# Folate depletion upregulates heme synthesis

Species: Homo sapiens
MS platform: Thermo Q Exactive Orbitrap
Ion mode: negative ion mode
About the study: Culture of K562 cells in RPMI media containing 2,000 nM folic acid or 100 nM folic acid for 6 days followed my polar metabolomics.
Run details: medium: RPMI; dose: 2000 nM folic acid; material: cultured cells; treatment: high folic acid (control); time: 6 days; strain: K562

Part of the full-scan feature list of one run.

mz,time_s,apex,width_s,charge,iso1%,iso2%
76.970,8,2.9e5,17,-,-,-
96.977,20,9.8e4,14,-,-,-
166.054,26,4.8e5,5,-,-,-
96.977,29,1.0e5,9,-,-,-
135.030,40,1.3e5,89,-,-,-
91.022,41,3.1e5,9,-,-,-
166.054,43,4.9e5,18,-,-,-
96.977,43,1.0e5,17,-,-,-
91.022,49,3.6e5,12,-,-,-
76.970,52,3.1e5,6,-,-,-
166.054,53,4.9e5,21,-,-,-
100.986,53,2.7e5,8,-,-,-
76.970,59,2.8e5,10,-,-,-
91.022,64,2.8e5,15,-,-,-
100.986,66,2.7e5,18,-,-,-
166.054,70,5.0e5,7,-,-,-
96.977,70,1.1e5,32,-,-,-
76.970,72,3.0e5,18,-,-,-
232.925,94,9.6e4,9,-,-,-
465.304,95,2.0e5,10,-,-,-
834.531,96,8.8e5,13,-,-,-
836.548,96,8.5e5,13,1,47,17
775.553,96,7.8e5,11,1,53,17
865.507,96,5.0e5,9,1,48,-
745.505,96,5.0e5,11,-,-,-
911.569,96,3.9e5,11,1,54,-
771.522,96,3.6e5,11,-,-,-
799.553,96,3.1e5,11,1,52,-
797.537,96,2.8e5,11,1,44,-
463.264,96,2.8e5,6,2,50,-
909.553,96,2.7e5,11,1,66,-
793.506,96,2.7e5,11,1,45,-
719.490,96,2.7e5,11,-,-,-
449.249,96,2.2e5,6,2,43,-
845.538,96,2.1e5,11,-,-,-
857.523,96,1.8e5,13,1,74,-
795.521,96,1.8e5,11,1,43,-
801.568,96,1.6e5,11,-,-,-
791.492,96,1.5e5,9,-,-,-
769.507,96,1.3e5,11,-,-,-
843.523,96,1.3e5,9,1,57,-
847.552,96,1.3e5,9,1,65,-
817.506,96,1.3e5,11,-,-,-
832.516,96,1.2e5,9,-,-,-
393.769,96,1.2e5,9,-,-,-
394.270,96,1.1e5,5,-,-,-
462.257,96,1.1e5,7,2,74,-
83.060,96,1.1e5,11,-,-,-
417.768,96,8.6e4,6,2,47,-
83.059,96,8.5e4,11,-,-,-
746.514,98,8.3e5,13,-,-,-
760.519,98,7.0e5,13,1,34,39
273.127,98,6.4e5,9,2,16,-
534.488,98,5.7e5,10,1,35,-
764.525,98,5.5e5,13,1,54,-
786.533,98,5.1e5,13,1,47,-
945.359,98,4.5e5,9,1,68,20
889.584,98,4.3e5,13,1,48,18
833.521,98,4.1e5,13,-,-,-
673.484,98,3.8e5,22,1,33,11
536.504,98,3.5e5,11,1,34,10
870.590,98,3.3e5,15,1,42,-
772.530,98,3.1e5,15,-,-,-
894.590,98,3.0e5,13,1,51,-
892.574,98,2.8e5,13,1,55,-
697.294,98,2.4e5,9,1,59,-
239.059,98,2.3e5,18,-,-,-
721.506,98,2.3e5,13,-,-,-
859.538,98,2.0e5,13,1,62,-
802.566,98,1.5e5,13,-,-,-
810.533,98,1.5e5,13,1,41,-
814.564,98,1.4e5,15,1,47,-
826.564,98,1.4e5,19,1,58,-
409.311,98,1.3e5,7,1,26,-
421.226,98,1.3e5,14,1,30,-
807.507,98,1.3e5,11,1,73,-
313.078,98,1.3e5,12,-,-,-
363.327,98,1.2e5,6,1,23,-
881.525,98,1.0e5,9,-,-,-
812.549,98,1.0e5,11,-,-,-
850.568,98,1.0e5,11,-,-,-
824.551,98,9.0e4,13,-,-,-
365.343,100,2.9e5,9,1,23,-
644.600,100,2.6e5,11,1,45,-
311.295,100,1.1e5,9,1,26,-
367.358,100,9.7e4,10,1,33,-
722.516,101,8.0e5,15,1,41,22
868.575,101,7.7e5,13,1,42,-
339.200,101,7.2e5,11,1,19,7
806.595,101,6.6e5,28,1,50,13
844.576,101,6.1e5,17,1,50,-
842.560,101,6.0e5,17,1,56,-
716.526,101,5.8e5,15,1,41,-
866.560,101,4.8e5,13,1,51,-
309.280,101,4.6e5,11,1,18,-
700.532,101,4.1e5,13,1,37,15
714.511,101,3.8e5,15,1,37,-
778.564,101,3.8e5,17,1,40,27
699.498,101,3.4e5,22,1,52,19
720.499,101,3.0e5,15,-,-,-
750.547,101,2.8e5,17,1,49,44
840.545,101,2.8e5,17,1,59,-
91.178,101,2.5e5,24,-,-,-
806.559,101,2.2e5,22,1,42,-
854.596,101,2.0e5,15,1,49,29
874.622,101,2.0e5,28,1,56,-
852.581,101,2.0e5,15,1,48,-
830.594,101,1.8e5,13,1,39,-
91.176,101,1.8e5,24,-,-,-
337.311,101,1.8e5,11,1,34,-
828.580,101,1.6e5,19,1,55,-
872.606,101,1.6e5,22,1,50,-
740.527,101,1.6e5,13,1,50,-
816.542,101,1.5e5,13,1,37,-
307.264,101,1.5e5,12,1,23,-
832.574,101,1.4e5,17,-,-,-
726.547,101,1.4e5,17,1,39,-
91.289,101,1.1e5,19,-,-,-
335.295,101,1.1e5,9,1,30,-
672.498,101,1.0e5,11,-,-,-
88.063,101,9.7e4,17,-,-,-
698.560,101,9.6e4,12,1,46,-
94.068,101,9.5e4,17,-,-,-
309.173,101,9.4e4,17,-,-,-
91.287,101,8.5e4,17,-,-,-
645.451,102,1.6e5,17,1,35,-
688.496,102,1.5e5,14,1,23,8
698.516,102,1.3e5,15,-,-,-
766.527,103,8.5e5,19,1,40,-
297.153,103,5.4e5,11,1,17,5
265.148,103,4.6e5,9,1,15,6
804.580,103,4.3e5,22,1,51,-
327.233,103,3.5e5,11,1,28,-
509.288,103,2.5e5,11,1,26,-
738.496,103,2.4e5,13,-,-,-
329.249,103,2.1e5,11,1,30,-
758.575,103,2.0e5,22,-,-,-
832.610,103,1.9e5,24,1,57,-
671.467,103,1.7e5,18,-,-,-
269.248,103,1.4e5,13,1,18,-
689.476,103,1.3e5,17,-,-,-
646.616,103,1.3e5,13,-,-,-
343.170,103,1.2e5,13,-,-,-
381.316,103,1.1e5,11,1,20,-
305.248,103,1.0e5,12,1,25,-
736.495,103,1.0e5,15,-,-,-
728.527,103,1.0e5,13,-,-,-
834.587,103,1.0e5,17,1,59,-
725.514,103,8.5e4,15,-,-,-
303.233,104,3.1e5,12,1,18,-
253.217,105,4.4e5,13,1,21,-
761.550,105,2.5e5,17,1,45,-
388.155,105,1.9e5,14,1,28,-
279.233,105,1.8e5,14,1,26,-
297.243,105,1.7e5,13,1,27,-
267.233,105,1.6e5,13,-,-,-
299.259,105,1.4e5,13,1,19,-
765.573,105,1.4e5,22,-,-,-
616.473,105,1.3e5,30,1,38,-
301.217,105,9.8e4,13,-,-,-
735.533,105,8.5e4,11,-,-,-
233.154,106,1.1e5,32,-,-,-
241.217,107,5.0e5,12,1,16,-
528.273,107,2.0e5,15,1,30,-
552.272,107,1.2e5,14,1,44,-
524.299,107,9.7e4,15,-,-,-
297.061,108,8.5e5,8,1,13,-
227.201,108,8.0e5,13,1,17,-
327.036,108,4.6e5,10,1,16,-
482.175,108,1.6e5,11,1,23,-
522.283,108,1.1e5,15,-,-,-
610.338,108,1.0e5,17,1,43,-
225.186,108,1.0e5,10,-,-,-
199.170,109,6.6e5,13,1,14,-
345.083,109,5.7e5,9,1,13,-
764.568,109,3.7e5,34,-,-,-
297.025,109,1.5e5,11,-,-,-
271.227,109,1.4e5,14,-,-,-
506.288,109,1.3e5,16,1,39,-
164.084,109,1.3e5,13,-,-,-
236.096,109,1.2e5,4,-,-,-
205.170,109,1.2e5,11,-,-,-
213.186,109,9.6e4,11,-,-,-
482.294,109,8.6e4,10,-,-,-
205.151,109,8.5e4,11,-,-,-
464.315,110,1.8e5,16,1,33,-
628.328,110,1.8e5,16,1,33,-
488.104,110,1.5e5,10,-,-,-
555.111,110,1.3e5,9,-,-,-
462.299,110,1.1e5,16,-,-,-
225.040,111,8.7e5,9,-,-,-
582.342,111,7.9e5,16,1,32,-
368.062,111,7.2e5,12,1,18,-
480.309,111,6.4e5,16,1,20,-
299.041,111,5.8e5,9,1,12,-
413.072,111,4.7e5,8,1,9,-
436.283,111,3.8e5,17,1,20,-
435.252,111,3.2e5,17,1,24,-
257.066,111,2.9e5,7,-,-,-
437.267,111,2.8e5,16,-,-,-
597.305,111,2.2e5,14,-,-,-
460.110,111,2.0e5,9,-,-,-
599.321,111,1.8e5,16,-,-,-
630.343,111,1.7e5,16,-,-,-
211.134,111,1.6e5,11,-,-,-
299.202,111,1.4e5,12,1,29,-
309.025,111,1.4e5,9,-,-,-
242.043,111,1.4e5,6,-,-,-
220.178,111,1.3e5,23,-,-,-
568.363,111,1.3e5,18,1,19,-
456.078,111,1.3e5,18,-,-,-
474.089,111,1.2e5,9,-,-,-
400.052,111,1.1e5,8,-,-,-
267.160,111,1.1e5,7,-,-,-
399.057,111,1.1e5,12,-,-,-
410.240,111,1.0e5,17,-,-,-
380.063,111,9.6e4,16,-,-,-
336.073,111,9.3e4,9,-,-,-
469.062,111,9.1e4,10,-,-,-
402.068,111,8.9e4,23,-,-,-
329.051,113,6.6e5,11,1,15,-
328.013,113,2.7e5,9,-,-,-
343.067,113,1.9e5,13,-,-,-
412.088,113,1.3e5,28,-,-,-
403.089,113,9.2e4,11,-,-,-
426.068,114,2.3e5,11,-,-,-
185.154,114,2.2e5,15,-,-,-
604.326,114,1.8e5,13,1,41,-
457.236,114,1.6e5,14,-,-,-
361.041,114,1.5e5,10,-,-,-
363.057,114,1.5e5,9,-,-,-
172.958,114,1.4e5,9,-,-,-
221.154,114,1.3e5,20,-,-,-
322.057,114,1.2e5,26,-,-,-
308.078,114,1.1e5,29,-,-,-
446.094,114,1.0e5,21,-,-,-
313.119,114,9.5e4,10,-,-,-
606.342,114,8.9e4,16,1,23,-
425.084,114,8.7e4,9,-,-,-
382.078,115,3.3e5,13,-,-,-
478.294,115,3.2e5,14,1,26,-
444.078,115,1.1e5,23,-,-,-
355.067,115,1.1e5,30,-,-,-
540.330,115,1.0e5,15,-,-,-
354.083,116,8.2e5,18,1,13,-
242.030,116,7.5e5,6,-,-,-
282.025,116,7.2e5,10,-,-,-
409.236,116,5.6e5,15,-,-,-
324.072,116,4.7e5,17,1,12,-
337.068,116,4.1e5,15,-,-,-
452.278,116,3.0e5,16,1,20,-
282.062,116,2.3e5,44,-,-,-
255.014,116,2.3e5,11,-,-,-
428.083,116,2.3e5,28,-,-,-
542.346,116,2.1e5,18,-,-,-
211.061,116,1.7e5,9,-,-,-
368.099,116,1.7e5,11,-,-,-
554.311,116,1.7e5,16,1,45,-
290.088,116,1.6e5,10,-,-,-
333.046,116,1.6e5,7,-,-,-
351.083,116,1.5e5,27,-,-,-
442.099,116,1.3e5,21,-,-,-
452.083,116,1.3e5,12,-,-,-
308.041,116,1.2e5,25,-,-,-
265.046,116,1.1e5,9,-,-,-
239.031,116,1.1e5,9,-,-,-
253.144,116,9.4e4,13,-,-,-
395.073,116,9.4e4,32,-,-,-
410.073,116,9.4e4,15,-,-,-
470.094,116,9.2e4,13,-,-,-
239.019,116,9.2e4,18,-,-,-
486.089,116,8.9e4,13,-,-,-
317.087,117,3.3e5,9,-,-,-
354.047,117,2.2e5,28,-,-,-
353.051,117,1.2e5,12,-,-,-
370.078,118,6.3e5,19,1,12,-
165.041,118,5.8e5,11,-,-,-
330.083,118,5.0e5,25,1,16,-
214.012,118,4.0e5,9,-,-,-
375.057,118,3.0e5,13,-,-,-
285.061,118,2.7e5,11,-,-,-
153.019,118,2.4e5,11,-,-,-
286.093,118,2.2e5,11,-,-,-
388.089,118,2.2e5,18,-,-,-
264.051,118,2.1e5,10,-,-,-
338.088,118,1.8e5,17,-,-,-
253.035,118,1.7e5,10,-,-,-
504.099,118,1.6e5,11,-,-,-
339.036,118,9.2e4,11,-,-,-
482.093,118,8.9e4,11,-,-,-
399.105,119,7.9e5,11,1,22,-
266.989,119,3.7e5,11,-,-,-
338.052,119,2.4e5,26,-,-,-
373.078,119,2.1e5,12,-,-,-
341.052,119,1.9e5,22,-,-,-
323.052,119,1.8e5,17,-,-,-
303.062,119,1.6e5,16,-,-,-
381.094,119,1.5e5,26,-,-,-
268.986,119,1.4e5,9,-,-,-
396.057,119,1.0e5,17,-,-,-
297.061,120,7.8e5,9,1,13,-
170.046,120,7.7e5,11,-,-,-
295.057,120,7.2e5,10,1,9,-
303.072,120,6.3e5,9,1,16,-
155.022,120,2.9e5,9,-,-,-
192.049,120,2.8e5,11,-,-,-
315.072,120,2.2e5,24,-,-,-
411.105,120,2.2e5,7,-,-,-
326.088,120,1.8e5,24,-,-,-
181.014,120,1.7e5,9,-,-,-
125.035,120,1.1e5,11,-,-,-
267.014,120,1.0e5,16,-,-,-
230.996,120,9.5e4,4,-,-,-
287.077,121,6.2e5,10,1,14,-
328.067,121,6.1e5,19,1,15,-
415.099,121,1.1e5,14,-,-,-
340.067,122,5.3e5,16,1,14,-
225.004,122,5.1e5,8,-,-,-
325.068,122,3.8e5,20,-,-,-
255.051,122,3.7e5,17,-,-,-
340.031,122,2.2e5,13,-,-,-
174.041,122,1.7e5,13,-,-,-
251.031,122,1.7e5,15,-,-,-
170.009,122,1.6e5,19,-,-,-
269.078,122,1.6e5,13,-,-,-
325.057,122,1.3e5,15,-,-,-
234.041,122,1.2e5,8,-,-,-
269.066,122,1.1e5,14,-,-,-
378.104,122,9.6e4,11,-,-,-
344.099,122,9.0e4,17,-,-,-
348.094,122,8.9e4,8,-,-,-
280.082,122,8.5e4,6,-,-,-
278.030,123,2.0e5,13,-,-,-
345.046,124,7.8e5,13,1,15,-
245.030,124,7.5e5,12,-,-,-
211.025,124,7.0e5,11,-,-,-
361.078,124,6.4e5,12,1,14,-
257.067,124,6.0e5,6,-,-,-
271.009,124,4.0e5,7,-,-,-
389.073,124,3.9e5,12,-,-,-
281.041,124,3.4e5,16,-,-,-
292.046,124,2.9e5,9,1,28,-
230.067,124,2.8e5,11,-,-,-
314.088,124,2.8e5,10,-,-,-
252.015,124,2.7e5,10,-,-,-
224.020,124,2.4e5,11,-,-,-
229.134,124,2.2e5,7,-,-,-
357.094,124,1.8e5,9,-,-,-
324.036,124,1.8e5,20,-,-,-
438.068,124,1.6e5,9,-,-,-
257.049,124,1.6e5,16,-,-,-
365.063,124,1.1e5,17,-,-,-
357.047,124,1.1e5,13,-,-,-
717.530,124,1.1e5,9,-,-,-
528.294,124,1.0e5,15,-,-,-
458.094,124,8.8e4,26,-,-,-
359.073,125,8.5e5,9,-,-,-
237.040,125,1.3e5,8,-,-,-
89.024,126,7.5e5,9,-,-,-
72.993,126,6.7e5,9,-,-,-
226.072,126,3.9e5,17,-,-,-
276.072,126,3.7e5,9,-,-,-
197.045,126,2.8e5,11,-,-,-
257.103,126,2.6e5,8,-,-,-
252.051,126,2.5e5,18,-,-,-
369.083,126,2.4e5,10,-,-,-
250.035,126,2.3e5,12,-,-,-
359.062,126,2.2e5,22,-,-,-
311.052,126,2.2e5,9,-,-,-
199.061,126,2.1e5,11,-,-,-
384.057,126,2.0e5,26,-,-,-
400.089,126,2.0e5,28,-,-,-
330.046,126,1.9e5,10,-,-,-
283.009,126,1.2e5,9,-,-,-
305.078,126,1.1e5,11,-,-,-
440.083,126,8.8e4,25,-,-,-
251.067,128,2.7e5,10,-,-,-
316.103,128,2.5e5,7,-,-,-
414.104,128,1.8e5,21,-,-,-
264.015,128,1.4e5,6,-,-,-
418.099,128,8.9e4,17,-,-,-
129.092,129,7.5e5,11,-,-,-
332.062,129,6.4e5,11,-,-,-
356.099,129,5.6e5,10,1,13,-
280.046,129,5.6e5,11,-,-,-
346.078,129,4.1e5,20,-,-,-
126.020,129,4.0e5,15,-,-,-
279.062,129,3.9e5,9,-,-,-
352.067,129,3.8e5,21,-,-,-
372.057,129,3.6e5,20,1,20,-
223.025,129,3.2e5,9,-,-,-
194.046,129,2.8e5,17,-,-,-
220.025,129,2.6e5,11,-,-,-
355.078,129,2.5e5,14,-,-,-
275.041,129,2.4e5,10,-,-,-
172.061,129,2.1e5,9,-,-,-
229.049,129,2.0e5,5,-,-,-
208.025,129,2.0e5,11,-,-,-
342.083,129,1.9e5,32,-,-,-
281.030,129,1.8e5,18,-,-,-
